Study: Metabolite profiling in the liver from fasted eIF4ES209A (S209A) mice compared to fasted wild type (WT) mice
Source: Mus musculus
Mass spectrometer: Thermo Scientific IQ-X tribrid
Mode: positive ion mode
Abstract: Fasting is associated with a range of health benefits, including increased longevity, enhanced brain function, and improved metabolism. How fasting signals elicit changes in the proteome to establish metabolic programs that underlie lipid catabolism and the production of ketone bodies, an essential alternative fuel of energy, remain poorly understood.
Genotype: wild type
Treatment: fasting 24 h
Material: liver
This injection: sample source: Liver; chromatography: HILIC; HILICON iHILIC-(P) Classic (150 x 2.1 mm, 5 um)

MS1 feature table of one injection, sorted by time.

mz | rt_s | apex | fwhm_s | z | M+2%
676.043 | 589 | 5.7e4 | 6 | - | -
204.123 | 589 | 4.3e4 | 98 | - | -
177.040 | 590 | 2.7e5 | 9 | - | -
370.099 | 590 | 2.5e5 | 9 | - | -
353.072 | 590 | 9.2e4 | 9 | - | -
693.198 | 590 | 7.1e4 | 9 | - | -
414.125 | 590 | 6.6e4 | 8 | - | -
117.066 | 590 | 6.1e4 | 31 | - | -
375.054 | 590 | 6.0e4 | 8 | - | -
141.018 | 590 | 5.8e4 | 8 | - | -
681.214 | 590 | 5.2e4 | 16 | - | -
404.027 | 590 | 4.4e4 | 8 | - | -
667.084 | 592 | 4.2e5 | 9 | 1 | -
123.058 | 592 | 7.0e4 | 50 | - | -
409.069 | 592 | 4.2e4 | 6 | - | -
108.056 | 592 | 3.9e4 | 36 | - | -
134.045 | 593 | 3.2e5 | 8 | - | -
291.083 | 593 | 2.7e5 | 8 | - | -
444.033 | 593 | 2.0e5 | 9 | - | -
590.090 | 593 | 1.1e5 | 9 | - | -
204.087 | 593 | 5.4e4 | 11 | - | -
558.114 | 593 | 4.8e4 | 6 | - | -
215.094 | 593 | 4.8e4 | 33 | - | -
212.111 | 593 | 4.2e4 | 84 | - | -
839.512 | 593 | 3.7e4 | 18 | - | -
227.116 | 595 | 3.8e5 | 11 | - | -
557.613 | 595 | 1.6e5 | 9 | - | -
621.320 | 595 | 1.5e5 | 15 | - | -
248.170 | 595 | 1.2e5 | 135 | - | -
107.053 | 595 | 8.1e4 | 9 | - | -
262.092 | 595 | 6.8e4 | 8 | - | -
349.074 | 595 | 5.3e4 | 18 | - | -
904.091 | 595 | 5.0e4 | 12 | - | -
621.822 | 595 | 4.4e4 | 18 | - | -
828.759 | 595 | 4.4e4 | 11 | - | -
679.069 | 595 | 4.1e4 | 9 | - | -
711.127 | 597 | 4.3e5 | 6 | 1 | 17
710.079 | 597 | 4.2e5 | 11 | - | -
709.936 | 597 | 4.0e5 | 12 | - | -
709.792 | 597 | 3.3e5 | 11 | - | -
